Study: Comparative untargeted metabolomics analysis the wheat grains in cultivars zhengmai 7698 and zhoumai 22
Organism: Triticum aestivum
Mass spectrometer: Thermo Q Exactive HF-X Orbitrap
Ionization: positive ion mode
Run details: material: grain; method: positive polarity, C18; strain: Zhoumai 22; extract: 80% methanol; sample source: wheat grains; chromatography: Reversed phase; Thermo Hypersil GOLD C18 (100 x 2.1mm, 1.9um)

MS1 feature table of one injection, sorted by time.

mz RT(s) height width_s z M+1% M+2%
293.9454 31 5.3e6 1 - - -
322.9522 31 5.1e6 1 - - -
201.0072 31 4.6e6 2 - - -
265.9402 31 4.5e6 2 - - -
207.1132 31 4.5e6 32 - - -
133.0348 31 2.6e7 3 1 14 19
175.0283 31 2.0e7 2 - - -
167.0230 31 1.7e7 2 - - -
143.0019 31 1.6e7 3 1 5 -
102.9708 31 1.4e7 3 - - -
181.0388 31 1.4e7 2 - - -
177.0438 31 1.4e7 3 - - -
153.0052 31 9.6e6 2 - - -
185.0423 31 9.1e6 13 - - -
117.9897 31 7.4e6 2 - - -
136.0046 31 6.3e6 2 - - -
131.0017 31 6.3e6 2 - - -
247.0130 31 5.3e6 3 - - -
103.9786 31 4.8e6 2 - - -
219.1133 31 3.8e6 25 - - -
221.1289 32 2.3e7 20 - - -
246.9444 32 2.2e7 2 - - -
125.0392 32 1.8e7 3 - - -
248.9379 32 1.5e7 2 - - -
127.0351 32 7.7e6 3 - - -
278.9708 32 7.5e6 2 - - -
163.0281 32 7.5e6 2 - - -
139.0548 32 6.3e6 2 - - -
214.9181 32 6.3e6 2 - - -
216.9117 32 6.0e6 3 - - -
261.1603 32 5.8e6 7 - - -
177.0076 32 4.9e6 3 - - -
264.9550 32 4.2e6 2 - - -
161.0126 32 5.0e6 3 - - -
282.2796 32 1.5e7 7 1 22 -
304.2617 32 9.4e6 3 1 21 -
196.0034 34 2.2e7 9 1 4 -
173.0292 34 1.4e7 7 - - -
124.0396 34 5.8e6 35 - - -
153.0549 35 1.1e7 35 1 9 -
